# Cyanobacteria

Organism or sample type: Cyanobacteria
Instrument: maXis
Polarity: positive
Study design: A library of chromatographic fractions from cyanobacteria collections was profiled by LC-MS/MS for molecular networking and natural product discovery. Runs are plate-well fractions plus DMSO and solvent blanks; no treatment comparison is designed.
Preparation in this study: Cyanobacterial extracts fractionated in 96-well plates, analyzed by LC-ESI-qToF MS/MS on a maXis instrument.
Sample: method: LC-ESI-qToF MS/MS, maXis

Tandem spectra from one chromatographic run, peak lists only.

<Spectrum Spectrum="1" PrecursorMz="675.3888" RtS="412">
<x>601.6788 600.8345 578.7903 498.7963 428.8439 396.8392 367.1874 353.2432 351.2151 351.1779 350.1800 349.1779 347.2874 345.2270 339.6855 297.8293 297.7159 262.0029 258.9034 235.1437 226.9489 183.9040</x>
<h>0.04 0.03 0.04 0.04 0.04 0.05 0.06 0.03 0.05 0.16 0.25 1.00 0.04 0.04 0.04 0.04 0.04 0.04 0.03 0.05 0.03 0.04</h>
</Spectrum>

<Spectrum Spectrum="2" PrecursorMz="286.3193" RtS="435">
<x>284.3311 275.1298 271.2220 268.3047 266.1103 259.1630 245.0985 242.9285 237.1624 230.9270 226.0385 212.0548 206.1066 176.9750 146.9865 125.0467 119.0860 116.0498 108.9433 104.9363 103.9214 103.8748</x>
<h>1.00 0.17 0.16 0.20 0.20 0.22 0.22 0.19 0.22 0.16 0.19 0.16 0.19 0.16 0.16 0.22 0.19 0.23 0.16 0.25 0.17 0.19</h>
</Spectrum>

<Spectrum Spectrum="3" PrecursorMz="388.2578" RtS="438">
<x>376.8111 374.9012 366.2391 357.8476 355.2770 350.8904 347.1833 344.8843 309.2047 292.0834 277.1206 274.7796 264.8679 255.0365 239.1954 227.8431 149.0225 134.0909 133.0880 132.0889 121.1120 100.0703</x>
<h>0.66 0.74 0.93 0.64 0.58 0.60 0.59 0.56 0.59 0.62 0.70 0.63 0.55 1.00 0.59 0.58 0.73 0.74 0.77 0.58 0.75 0.62</h>
</Spectrum>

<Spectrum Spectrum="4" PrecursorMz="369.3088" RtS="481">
<x>346.2446 345.2422 345.1943 344.9540 328.9393 328.2315 327.2990 327.2292 324.9162 304.8904 292.9339 288.8336 260.7378 258.2755 254.8963 221.0508 198.8368 172.1207 106.0582</x>
<h>0.08 0.09 0.07 0.08 0.07 0.27 0.08 1.00 0.07 0.06 0.06 0.08 0.06 0.06 0.07 0.09 0.06 0.07 0.06</h>
</Spectrum>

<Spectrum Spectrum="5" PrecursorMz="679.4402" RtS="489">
<x>677.4505 677.4291 677.4165 677.3450 673.2695 600.7652 596.1837 588.3277 544.7869 543.1669 532.2526 523.5690 499.2622 405.9214 377.2319 376.3106 286.3069 264.1879 226.9452 158.9616 113.0906</x>
<h>1.00 0.68 0.84 0.61 0.67 0.86 0.63 0.65 0.61 0.68 0.81 0.74 0.91 0.61 0.61 0.49 0.93 0.86 0.63 0.75 0.84</h>
</Spectrum>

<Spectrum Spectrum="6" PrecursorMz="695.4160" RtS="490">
<x>693.4633 692.4746 691.5823 637.1135 626.8021 604.9966 602.7421 595.7314 582.0205 565.2092 562.8365 561.8737 550.8141 530.7610 492.8892 490.8484 463.1929 427.2437 317.1852 288.9175 235.2011 162.9966</x>
<h>0.72 0.76 0.55 0.59 0.52 0.55 0.53 0.55 0.46 0.46 0.46 0.58 0.53 0.66 0.91 0.45 0.56 0.61 0.47 1.00 0.60 0.49</h>
</Spectrum>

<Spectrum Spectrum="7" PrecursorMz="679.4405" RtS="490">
<x>677.4328 663.0267 635.1408 633.8273 604.7911 604.2968 522.8630 490.7691 472.7896 444.8823 426.1599 409.4453 404.9227 401.2404 371.2218 362.1479 358.8566 348.8758 323.1678 322.2704 301.1709 242.8564</x>
<h>0.87 0.54 0.70 0.58 0.59 0.63 0.59 0.58 0.58 0.65 0.58 0.63 0.62 0.55 0.72 0.56 0.55 0.68 0.59 1.00 0.54 0.58</h>
</Spectrum>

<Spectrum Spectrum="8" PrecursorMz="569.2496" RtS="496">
<x>567.3153 543.8250 533.9198 504.7909 502.3524 498.9191 488.5007 455.2344 430.9082 416.9249 395.8593 369.8998 362.9292 352.1694 323.8728 295.9525 287.1884 226.9539 216.9156 208.1480 177.1147 158.9599</x>
<h>0.56 0.60 0.52 0.71 0.55 0.55 0.67 0.58 0.77 0.75 0.59 0.55 1.00 0.86 0.55 0.49 0.49 0.92 0.59 0.49 0.52 0.70</h>
</Spectrum>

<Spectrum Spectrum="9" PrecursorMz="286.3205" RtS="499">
<x>284.3525 284.3257 284.2910 282.8075 261.2522 236.7420 187.0912 185.0741 176.0358 152.8241 141.1582 140.8881</x>
<h>0.31 0.47 1.00 0.36 0.29 0.31 0.52 0.46 0.31 0.46 0.39 0.35</h>
</Spectrum>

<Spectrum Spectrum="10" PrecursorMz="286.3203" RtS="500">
<x>284.3288 284.2957 284.1007 273.2635 273.1583 268.2981 241.0483 238.9436 230.8747 221.9362 220.9368 200.9949 188.0260 127.0527 122.9166 116.0665</x>
<h>0.36 1.00 0.30 0.47 0.36 0.22 0.38 0.49 0.29 0.40 0.57 0.34 0.33 0.37 0.31 0.38</h>
</Spectrum>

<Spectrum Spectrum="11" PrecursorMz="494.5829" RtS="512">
<x>492.5421 472.1873 428.2076 424.9520 417.4895 356.9094 347.6754 342.8827 340.1206 288.9256 242.2824 226.9419 220.8787 188.0912 139.0512</x>
<h>0.65 0.60 0.58 0.67 0.72 0.65 0.77 0.62 0.63 0.57 1.00 0.77 0.63 0.73 0.83</h>
</Spectrum>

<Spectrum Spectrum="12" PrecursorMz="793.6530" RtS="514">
<x>713.7286 409.3076 408.3066 406.2950 362.3055 266.1713 251.1826 250.1770 236.1637 226.9544 222.1769 221.1750 220.1613 206.1499 192.1529 178.1200 164.1078 158.9594 150.0848 137.0820 136.0818 122.0550</x>
<h>0.09 0.39 1.00 0.18 0.11 0.36 0.13 0.54 0.08 0.08 0.10 0.44 0.19 0.15 0.08 0.21 0.09 0.09 0.09 0.09 0.10 0.15</h>
</Spectrum>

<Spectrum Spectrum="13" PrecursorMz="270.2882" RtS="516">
<x>268.3116 229.9984 208.0819 207.9068 158.9563 158.0918 157.0800 156.8880 140.9446 122.0619 115.9400</x>
<h>0.89 0.86 0.98 0.84 0.70 0.80 0.88 0.75 0.77 1.00 0.98</h>
</Spectrum>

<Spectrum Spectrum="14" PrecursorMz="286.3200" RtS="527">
<x>284.2946 275.7361 272.8126 268.2947 263.8831 263.1369 243.0885 241.7468 233.2087 220.9351 184.1624 177.9975 153.1389 143.9898 129.0750 98.9482</x>
<h>1.00 0.02 0.03 0.04 0.02 0.02 0.02 0.02 0.02 0.04 0.02 0.03 0.02 0.02 0.02 0.03</h>
</Spectrum>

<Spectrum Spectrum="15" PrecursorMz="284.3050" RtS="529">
<x>271.2670 269.3005 268.2905 259.3224 239.0318 211.8889 207.1444 206.1316 193.0533 186.1803 172.9729 156.8906 153.9159 144.1334 130.1220 127.1447 122.0620 116.1035 114.9927 102.0891 100.0701 91.0816</x>
<h>0.45 0.39 0.40 0.40 0.53 0.67 0.38 0.38 0.43 0.50 0.54 0.62 0.42 0.55 0.38 0.43 0.52 0.40 0.42 1.00 0.55 0.50</h>
</Spectrum>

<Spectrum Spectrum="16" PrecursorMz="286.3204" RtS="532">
<x>284.2944 283.8963 270.7134 268.2947 266.2589 255.9905 245.8555 240.8384 237.8856 225.8882 221.0093 220.9272 186.9388 178.1254 111.1161 96.0870 95.0849</x>
<h>1.00 0.05 0.06 0.10 0.04 0.04 0.04 0.03 0.04 0.04 0.05 0.07 0.03 0.05 0.04 0.04 0.04</h>
</Spectrum>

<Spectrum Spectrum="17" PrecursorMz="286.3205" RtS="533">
<x>284.3319 284.2933 269.1600 268.3052 266.1255 246.2830 226.1873 220.9385 197.1228 183.0031 157.1025 145.1003 131.0612 129.0209</x>
<h>0.13 1.00 0.17 0.14 0.21 0.14 0.13 0.16 0.19 0.14 0.16 0.15 0.15 0.19</h>
</Spectrum>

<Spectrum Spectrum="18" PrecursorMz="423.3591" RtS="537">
<x>421.3585 420.2561 407.3740 406.4467 388.6700 352.3789 351.8972 347.2014 332.2032 313.2032 288.9195 285.1418 266.1517 265.0716 257.2339 251.1418 222.1054 220.8821 204.8564 198.0294 145.9695 135.9709</x>
<h>0.28 0.28 0.42 0.22 0.31 0.22 0.24 0.26 0.22 0.25 1.00 0.27 0.26 0.23 0.25 0.30 0.26 0.26 0.33 0.25 0.32 0.30</h>
</Spectrum>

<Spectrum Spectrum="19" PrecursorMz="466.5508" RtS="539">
<x>464.3322 464.2894 427.7837 407.1645 396.9169 371.4398 340.0988 240.9060 208.7887 163.1107 133.1059</x>
<h>0.35 0.42 0.40 0.42 0.38 0.37 0.44 0.51 0.56 1.00 0.40</h>
</Spectrum>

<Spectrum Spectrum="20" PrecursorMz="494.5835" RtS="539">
<x>492.5413 492.3127 463.2779 440.1883 424.8924 424.3535 424.0419 381.2966 371.1637 366.2036 357.9123 356.9171 326.0574 288.9243 287.1106 285.0203 266.1382 242.2764 226.9542 223.9031 158.9663 119.9558</x>
<h>0.37 0.43 0.43 0.41 0.45 0.38 0.41 0.41 0.38 0.58 0.39 0.45 0.51 0.62 0.39 0.39 0.44 0.41 1.00 0.37 0.90 0.54</h>
</Spectrum>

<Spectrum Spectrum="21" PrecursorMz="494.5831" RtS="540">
<x>492.7981 492.6788 492.1003 491.4691 477.2214 453.2316 449.1732 424.9005 424.3565 420.8427 415.1908 383.3029 382.2978 381.2995 362.9163 288.9225 269.8195 250.1612 226.9474 222.2057 135.0531 133.9821</x>
<h>0.24 0.27 0.23 0.28 0.22 0.23 0.29 0.33 0.24 0.28 0.22 0.22 0.22 1.00 0.45 0.46 0.23 0.24 0.23 0.22 0.23 0.29</h>
</Spectrum>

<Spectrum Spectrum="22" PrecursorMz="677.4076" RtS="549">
<x>675.5352 675.4661 674.2895 541.8110 496.8661 494.5752 473.1731 472.8917 467.3037 424.1435 408.9244 385.2312 365.1220 340.2522 337.1572 321.1377 319.1471 317.2230 228.9547 226.9495 200.9579 182.0883</x>
<h>0.31 1.00 0.32 0.44 0.37 0.32 0.31 0.30 0.34 0.37 0.35 0.31 0.35 0.31 0.31 0.42 0.31 0.34 0.35 0.90 0.37 0.41</h>
</Spectrum>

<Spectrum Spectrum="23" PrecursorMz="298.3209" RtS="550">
<x>296.2859 275.2563 275.1078 258.2726 257.2682 256.2632 254.2948 254.2504 236.8816 223.0108 215.9251 184.8864 181.0877 162.9137 158.9256 153.0842</x>
<h>0.05 0.06 0.06 0.05 0.30 1.00 0.07 0.07 0.08 0.07 0.07 0.05 0.09 0.08 0.07 0.08</h>
</Spectrum>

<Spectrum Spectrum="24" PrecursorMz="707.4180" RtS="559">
<x>705.4785 701.2072 665.4245 661.5182 660.7302 646.4028 494.5491 491.6934 467.2476 466.5322 456.8310 399.2707 369.1946 348.1833 342.8672 335.2230 245.1621 226.9564 165.1245 159.0814 153.0302</x>
<h>0.89 0.62 0.78 0.75 0.67 0.80 0.60 0.65 0.64 0.75 0.71 0.82 0.73 0.75 0.71 0.75 0.91 0.69 0.73 1.00 0.73</h>
</Spectrum>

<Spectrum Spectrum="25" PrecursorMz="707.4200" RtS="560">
<x>705.4698 704.4711 691.2833 691.0060 673.5189 665.4086 640.4453 603.3940 505.2406 446.8637 424.9221 406.1999 375.2071 365.1710 364.1980 348.3353 321.1623 288.9149 286.1124 242.9389 226.9500 158.9633</x>
<h>0.63 0.58 0.50 0.60 0.62 0.54 0.49 0.50 0.53 0.50 0.72 0.73 0.56 0.50 0.50 0.59 0.54 1.00 0.76 0.54 0.53 0.50</h>
</Spectrum>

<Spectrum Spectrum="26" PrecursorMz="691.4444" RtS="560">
<x>687.9489 682.2552 673.8082 647.2628 645.0317 629.5325 584.8058 560.7912 525.9232 384.3816 374.0861 355.8526 350.9030 345.1963 320.8877 302.8939 301.1795 288.9112 242.2756 235.1298 226.9982 197.0801</x>
<h>0.85 0.78 0.78 0.69 0.78 0.67 0.64 0.65 0.69 0.64 0.69 0.71 1.00 0.89 0.75 0.73 0.65 0.73 0.73 0.82 0.76 0.64</h>
</Spectrum>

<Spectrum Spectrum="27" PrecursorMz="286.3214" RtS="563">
<x>284.3440 284.2910 268.2969 222.1959 220.9345 218.8121 217.1343 201.2478 184.0671 98.9973</x>
<h>0.77 0.90 0.32 0.33 1.00 0.44 0.31 0.46 0.35 0.40</h>
</Spectrum>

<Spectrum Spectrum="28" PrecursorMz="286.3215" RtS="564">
<x>284.3322 284.2935 243.9482 236.1104 229.1352 228.2233 220.9372 206.8771 188.0088 167.0737 144.8984 132.9311 108.0096</x>
<h>0.34 1.00 0.34 0.45 0.35 0.45 0.44 0.54 0.41 0.39 0.52 0.37 0.51</h>
</Spectrum>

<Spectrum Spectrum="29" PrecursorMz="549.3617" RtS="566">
<x>546.3456 528.9761 526.9183 507.3765 500.4294 489.3104 443.8437 434.3022 377.1960 367.3228 362.9190 347.1475 337.1895 320.8782 280.1148 265.0766 235.1266 225.0766 222.1101 197.0828 194.9317 161.0603</x>
<h>0.43 0.43 0.38 0.37 0.47 1.00 0.39 0.36 0.40 0.37 0.36 0.39 0.41 0.37 0.43 0.48 0.58 0.56 0.51 0.43 0.37 0.86</h>
</Spectrum>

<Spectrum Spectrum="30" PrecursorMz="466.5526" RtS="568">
<x>464.1376 453.9848 444.1792 436.7653 432.2682 403.8286 385.2306 377.2181 357.1715 354.7908 352.2983 351.3093 341.1921 313.0289 299.1611 246.1226 243.2802 226.9531 225.1996 225.0712 167.0659</x>
<h>0.77 0.67 0.92 0.73 0.89 0.85 0.79 0.77 0.87 0.71 0.85 0.94 0.94 0.87 0.98 0.94 0.98 1.00 0.90 0.71 0.87</h>
</Spectrum>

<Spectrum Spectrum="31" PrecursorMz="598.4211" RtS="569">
<x>596.9125 596.8315 596.5912 596.4210 596.3604 595.9421 595.3686 553.4487 519.2396 482.7663 462.9892 461.2821 441.0557 437.3519 419.1530 363.8599 287.1264 259.1128 235.1572 235.1266 158.9648 107.9661</x>
<h>1.00 0.58 0.82 0.62 0.67 0.59 0.56 0.74 0.55 0.61 0.65 0.91 0.65 0.61 0.70 0.61 0.62 0.58 0.68 0.53 0.55 0.68</h>
</Spectrum>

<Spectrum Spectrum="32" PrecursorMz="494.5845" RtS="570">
<x>492.5529 492.4611 490.8636 441.0349 383.2177 383.0931 381.3045 357.8225 342.7822 292.2549 288.9174 275.8345 271.1674 247.7771 242.2849 239.1476 232.1091 226.9514 219.1717 158.9683 109.0982 90.9748</x>
<h>0.53 0.50 0.44 0.42 0.47 0.44 0.50 0.52 0.48 0.45 0.59 0.42 0.42 0.50 1.00 0.50 0.51 0.74 0.47 0.43 0.48 0.58</h>
</Spectrum>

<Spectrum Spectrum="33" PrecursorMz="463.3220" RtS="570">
<x>461.3653 460.7849 415.9079 406.1998 290.9533 274.9988 261.9462 248.1594 242.2824 226.9562 214.2526 199.1193 178.9941 156.0957 135.0594 107.0499</x>
<h>0.46 0.84 0.51 0.51 0.70 0.49 0.54 0.43 1.00 0.89 0.46 0.47 0.60 0.49 0.41 0.57</h>
</Spectrum>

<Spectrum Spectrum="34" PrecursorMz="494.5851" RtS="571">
<x>486.9299 479.4665 458.4998 453.7872 433.9460 400.7354 385.2271 357.1454 347.1441 336.7989 313.3814 312.8250 288.9235 288.7950 273.3349 270.3194 236.8726 226.9536 220.9373 219.1689 214.8183 135.1408</x>
<h>0.17 0.25 0.20 0.18 0.19 0.17 0.18 0.17 0.27 0.17 0.18 0.19 0.21 0.20 0.24 0.18 0.18 1.00 0.17 0.25 0.18 0.18</h>
</Spectrum>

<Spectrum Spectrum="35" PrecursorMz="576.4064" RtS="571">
<x>574.3943 573.9286 573.5267 573.3915 551.2602 530.7747 525.2709 507.9778 465.2465 463.3085 442.1434 439.7571 391.7701 377.2068 358.9153 308.8984 304.8925 298.3323 177.1061 100.9516</x>
<h>0.65 0.52 0.52 1.00 0.66 0.38 0.39 0.39 0.42 0.41 0.43 0.40 0.37 0.40 0.36 0.36 0.52 0.44 0.40 0.45</h>
</Spectrum>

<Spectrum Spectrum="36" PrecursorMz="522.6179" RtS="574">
<x>520.5776 519.3779 508.7357 500.1713 477.7768 435.1903 389.0054 388.8308 320.8620 312.8458 288.9132 270.3192 263.1296 262.9133 259.1929 252.8799 243.0909 184.8836</x>
<h>1.00 0.60 0.76 0.89 0.64 0.64 0.82 0.80 0.51 0.71 0.75 0.91 0.69 0.87 0.75 0.69 0.67 0.89</h>
</Spectrum>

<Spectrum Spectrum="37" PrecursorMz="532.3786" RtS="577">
<x>530.3729 529.8459 529.5391 529.4062 524.8461 521.8594 521.3597 509.1081 498.8011 493.0042 433.2492 430.8994 419.2832 398.9082 359.2430 353.2216 340.4057 336.2581 301.8451 226.9515 199.1219 156.1378</x>
<h>0.45 0.44 0.39 0.40 0.43 0.46 0.45 0.49 0.46 0.37 0.37 0.40 0.51 0.37 0.40 0.39 0.37 0.48 0.41 1.00 0.54 0.59</h>
</Spectrum>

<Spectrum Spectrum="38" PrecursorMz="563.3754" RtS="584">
<x>561.3989 560.3929 539.2618 533.7440 516.8309 503.3326 491.7778 485.5701 435.1913 362.9308 339.1117 332.1985 296.3286 289.9059 288.9193 279.0905 263.1278 226.9497 197.0798 180.0718 179.0692 151.0768</x>
<h>0.97 0.65 0.20 0.21 0.24 0.36 0.21 0.23 0.26 0.28 0.21 0.22 0.25 0.21 0.35 0.30 0.21 0.80 0.42 0.21 1.00 0.36</h>
</Spectrum>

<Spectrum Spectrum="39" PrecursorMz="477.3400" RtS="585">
<x>475.3193 474.3950 474.3473 474.2867 453.7950 427.7172 388.8885 365.1793 342.1972 278.7348 270.9746 243.2838 204.9897 197.0721 192.8648</x>
<h>0.77 0.96 0.75 0.79 0.70 0.87 0.79 0.77 0.68 0.75 0.66 0.70 1.00 0.83 0.81</h>
</Spectrum>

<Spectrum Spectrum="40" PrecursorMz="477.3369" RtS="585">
<x>475.3377 474.8023 454.9275 453.0617 443.5343 415.2472 395.7711 387.1516 381.2845 366.1838 294.6761 285.1877 284.3213 271.6989 270.9771 253.0620 251.0778 243.2868 222.1758 215.1395 153.0771 153.0555</x>
<h>0.46 0.51 0.48 0.48 0.46 0.40 0.44 0.44 0.47 0.43 0.49 0.43 0.42 0.58 0.40 0.71 0.42 0.44 0.40 0.51 0.44 1.00</h>
</Spectrum>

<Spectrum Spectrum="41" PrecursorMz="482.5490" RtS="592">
<x>482.5440 480.5480 480.4436 480.3205 480.2687 480.1378 479.3329 467.5529 413.2696 392.7911 383.1440 307.1834 283.3185 268.7216 255.0413 254.2696 254.0855 226.9473 181.0022 153.0523</x>
<h>0.17 1.00 0.05 0.09 0.06 0.06 0.15 0.07 0.12 0.06 0.07 0.07 0.09 0.08 0.06 0.07 0.07 0.06 0.07 0.09</h>
</Spectrum>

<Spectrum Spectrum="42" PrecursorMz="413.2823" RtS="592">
<x>411.4799 411.3528 411.3135 410.4721 392.7447 382.8450 371.1738 369.8764 360.1313 346.0371 344.1368 333.9932 325.7375 302.1452 301.1392 215.2566 214.1572 186.2180 175.0677 141.0579</x>
<h>0.66 0.17 0.25 1.00 0.15 0.22 0.31 0.14 0.18 0.16 0.15 0.22 0.13 0.16 0.12 0.16 0.15 0.22 0.17 0.22</h>
</Spectrum>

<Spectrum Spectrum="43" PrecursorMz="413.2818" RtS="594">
<x>411.4727 411.3754 411.3431 411.3029 410.4719 393.3639 382.8758 376.8171 370.8604 360.8604 349.8383 344.8014 301.1401 297.2853 276.9336 254.9877 253.8671 220.1751 191.9814 190.9020 189.0210 157.1895</x>
<h>0.79 0.18 0.17 0.16 1.00 0.18 0.17 0.18 0.14 0.16 0.13 0.16 0.44 0.15 0.19 0.16 0.19 0.18 0.15 0.16 0.19 0.13</h>
</Spectrum>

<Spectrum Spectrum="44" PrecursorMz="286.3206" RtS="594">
<x>284.2924 261.1357 243.8865 238.9235 221.8409 216.9240 202.8554 178.9759 100.0798 76.9680</x>
<h>1.00 0.17 0.20 0.29 0.27 0.21 0.23 0.17 0.25 0.18</h>
</Spectrum>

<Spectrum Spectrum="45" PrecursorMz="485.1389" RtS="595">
<x>485.1346 483.1263 482.5193 481.5497 441.1301 440.1336 439.1339 408.2811 398.7067 362.9389 286.3015 218.1028 174.1096 173.9659 173.1181 172.1147 163.0749 118.0544 117.0482 116.0511 114.9924 72.0688</x>
<h>0.08 0.07 0.13 0.07 0.11 0.07 0.10 0.05 0.05 0.06 0.05 0.12 0.06 0.05 0.13 1.00 0.05 0.05 0.07 0.17 0.05 0.05</h>
</Spectrum>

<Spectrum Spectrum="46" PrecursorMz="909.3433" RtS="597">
<x>668.3565 523.6022 522.5991 492.1132 489.1165 488.1240 487.1909 487.1185 486.1206 485.1218 469.3209 441.1339 439.1339 437.1834 368.7984 226.9501 218.1074 174.1073 173.1161 172.1155 169.0508 116.0519</x>
<h>0.06 0.07 0.15 0.05 0.14 0.10 0.06 0.46 0.26 1.00 0.06 0.19 0.14 0.05 0.06 0.09 0.10 0.06 0.12 0.69 0.06 0.30</h>
</Spectrum>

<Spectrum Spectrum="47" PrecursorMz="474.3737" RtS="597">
<x>472.4831 472.3427 471.3266 444.3156 444.2862 417.2556 399.2682 363.2432 362.2500 305.1267 285.0273 284.1913 270.9774 250.0736 249.0706 248.8602 204.9788 185.0794 173.0724 171.0656 153.0542 125.0618</x>
<h>0.47 0.42 0.87 0.46 0.38 1.00 0.40 0.53 0.43 0.79 0.48 0.52 0.41 0.37 0.78 0.49 0.57 0.47 0.51 0.52 0.41 0.41</h>
</Spectrum>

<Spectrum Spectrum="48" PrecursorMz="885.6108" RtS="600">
<x>497.3049 496.3024 495.5680 495.2995 494.5661 414.2693 413.2654 226.9502</x>
<h>0.05 0.28 0.05 1.00 0.11 0.07 0.38 0.03</h>
</Spectrum>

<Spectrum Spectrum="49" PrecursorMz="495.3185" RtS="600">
<x>493.5329 492.5556 485.2321 438.4520 414.2686 413.2658 399.0958 388.0645 378.8245 362.9272 362.6580 362.3322 312.8216 308.3287 298.1744 287.2719 256.2666 226.9474 211.0807 158.9655 157.0150 109.0838</x>
<h>0.78 0.52 0.42 0.50 1.00 0.81 0.42 0.45 0.42 0.43 0.50 0.61 0.49 0.45 0.42 0.41 0.58 0.97 0.40 0.86 0.52 0.59</h>
</Spectrum>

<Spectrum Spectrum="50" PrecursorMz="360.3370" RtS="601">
<x>358.2680 335.1072 298.1578 262.0211 226.9508 158.9651</x>
<h>0.33 0.27 0.30 0.40 1.00 0.50</h>
</Spectrum>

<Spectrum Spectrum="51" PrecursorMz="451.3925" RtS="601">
<x>414.2697 413.2667 413.2055 301.1432</x>
<h>0.26 1.00 0.03 0.03</h>
</Spectrum>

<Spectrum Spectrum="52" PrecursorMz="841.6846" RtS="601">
<x>770.8482 634.8900 566.8845 506.2895 477.3152 474.3501 454.3851 452.3779 451.3766 451.1497 414.2684 413.5018 413.2649 413.1228 367.1295 360.3354 302.1367 301.1397 243.9582 236.0989 230.8472 226.9536</x>
<h>0.04 0.04 0.06 0.04 0.04 0.04 0.04 0.28 0.60 0.04 0.31 0.04 1.00 0.04 0.04 0.04 0.06 0.09 0.04 0.04 0.04 0.20</h>
</Spectrum>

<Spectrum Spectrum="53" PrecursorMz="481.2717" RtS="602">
<x>479.3267 478.3210 477.3130 454.2842 418.8855 415.2953 415.2636 414.2700 413.2650 394.2538 389.7411 371.1483 301.1493 280.9158 270.3168 218.1071 198.9655 189.0122 175.0282 172.1149 107.0462 52.9286</x>
<h>0.06 0.06 0.03 0.03 0.04 0.05 0.06 0.29 1.00 0.06 0.04 0.03 0.06 0.03 0.03 0.04 0.03 0.06 0.04 0.07 0.03 0.05</h>
</Spectrum>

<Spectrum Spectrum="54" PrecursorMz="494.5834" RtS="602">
<x>492.5464 492.5143 480.0906 472.2647 468.8154 453.7993 415.2799 414.3192 414.2634 413.2698 392.2712 379.2317 337.8924 335.1505 288.9680 282.0942 264.9088 242.2835 226.9528 180.1066 158.9586 153.8661</x>
<h>0.24 0.21 0.20 0.21 0.20 0.21 0.24 0.25 0.46 0.56 0.23 0.21 0.22 0.19 0.20 0.21 0.23 0.29 1.00 0.21 0.25 0.22</h>
</Spectrum>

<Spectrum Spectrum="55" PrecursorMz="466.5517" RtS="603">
<x>464.3068 434.2535 422.2973 392.2963 391.2799 377.1147 361.0078 305.2509 302.7872 270.3132 244.2907 242.2839 226.9473 223.0400 214.2531</x>
<h>0.26 0.51 0.33 0.74 1.00 0.34 0.38 0.32 0.30 0.34 0.34 0.72 0.41 0.32 0.32</h>
</Spectrum>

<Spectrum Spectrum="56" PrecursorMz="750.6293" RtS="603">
<x>748.8636 747.5822 712.4430 711.3861 710.3885 709.3859 638.4385 442.8789 414.2685 413.2655 404.1976 391.2844 362.9247 360.3408 360.3148 347.1410 301.1372 300.9659 288.9283 226.9461 189.0166 171.0175</x>
<h>0.05 0.05 0.05 0.09 0.15 0.09 0.04 0.04 0.36 1.00 0.04 0.05 0.06 0.05 0.06 0.04 0.14 0.05 0.05 0.06 0.04 0.04</h>
</Spectrum>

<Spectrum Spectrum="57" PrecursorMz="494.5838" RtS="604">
<x>492.5512 482.9594 480.2907 475.5743 469.0950 430.9209 424.8896 415.2794 414.2603 413.2648 392.2879 390.2906 339.7200 288.9253 242.2839 238.9509 226.9504 224.9699 201.0084 190.9017 187.1014 158.9639</x>
<h>0.39 0.40 0.40 0.33 0.34 0.52 0.57 0.31 0.31 1.00 0.56 0.34 0.36 0.51 0.36 0.31 0.68 0.31 0.29 0.30 0.37 0.48</h>
</Spectrum>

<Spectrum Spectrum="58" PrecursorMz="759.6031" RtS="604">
<x>757.9932 757.5736 757.4727 689.5478 689.4642 491.1420 413.2681 413.2298 393.2838 392.2775 391.2787 388.8617 371.1608 367.2775 354.0119 284.8113 280.1552 279.1667 226.9504 200.9576 172.1226 158.9760</x>
<h>0.08 0.09 0.09 0.09 0.09 0.09 0.15 0.09 0.09 0.20 1.00 0.08 0.11 0.08 0.11 0.09 0.09 0.12 0.21 0.10 0.10 0.09</h>
</Spectrum>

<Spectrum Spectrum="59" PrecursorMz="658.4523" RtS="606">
<x>655.4271 599.4128 598.4067 538.3978 524.8271 487.2839 486.2880 426.2578 389.8394 374.1580 336.9240 314.1401 293.1548 274.1430 270.3397 246.1501 230.1542 229.1208 228.1345 226.9539 219.1340 201.1302</x>
<h>0.34 0.40 0.40 0.29 0.56 0.60 0.75 0.39 0.30 0.32 0.31 0.41 0.47 1.00 0.35 0.53 0.41 0.39 0.51 0.28 0.27 0.30</h>
</Spectrum>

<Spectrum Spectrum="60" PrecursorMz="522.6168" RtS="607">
<x>520.5750 519.3536 507.7728 491.7740 480.1958 457.1851 456.8362 452.3849 417.1399 413.2666 320.8708 301.1413 294.2087 285.9382 281.0592 272.9442 271.3199 270.3186 252.8766 249.0263 245.8987 103.0382</x>
<h>0.46 0.26 0.34 0.31 0.26 0.26 0.32 0.31 0.30 1.00 0.29 0.28 0.31 0.28 0.28 0.27 0.52 0.26 0.25 0.34 0.28 0.26</h>
</Spectrum>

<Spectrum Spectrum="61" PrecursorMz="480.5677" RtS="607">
<x>478.3293 477.3264 442.3036 440.2550 423.8164 415.2767 414.2723 413.2643 412.7453 371.1751 366.1997 301.1307 271.3223 256.2972 243.9333 242.9242 228.2751 222.1109 186.0470 176.0223 172.1126</x>
<h>0.10 0.12 0.05 0.06 0.06 0.06 0.24 1.00 0.08 0.06 0.05 0.07 0.07 0.05 0.05 0.08 0.06 0.07 0.06 0.06 0.06</h>
</Spectrum>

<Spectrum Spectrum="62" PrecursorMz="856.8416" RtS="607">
<x>853.7440 784.7748 724.3123 703.9115 517.4788 496.2682 495.2978 486.3560 468.5394 467.5392 466.8939 466.5344 466.3843 462.7938 413.2704 352.7968 325.2313 320.8744 294.9704 294.9431 226.9501 200.9439</x>
<h>0.07 0.06 0.06 0.07 0.07 0.06 0.06 0.06 0.09 0.51 0.08 1.00 0.08 0.06 0.07 0.06 0.07 0.07 0.07 0.10 0.12 0.07</h>
</Spectrum>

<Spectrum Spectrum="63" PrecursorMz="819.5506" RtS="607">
<x>777.1607 747.6306 557.3530 496.5875 448.2587 433.1142 431.2425 430.9196 430.2400 429.2382 428.2804 427.2733 425.3009 413.2604 362.9426 328.1595 294.9456 280.8924 268.9573 226.9524 159.9691 133.0829</x>
<h>0.06 0.07 0.06 0.06 0.06 0.06 0.13 0.11 0.40 1.00 0.08 0.06 0.11 0.09 0.06 0.06 0.13 0.06 0.08 0.12 0.08 0.06</h>
</Spectrum>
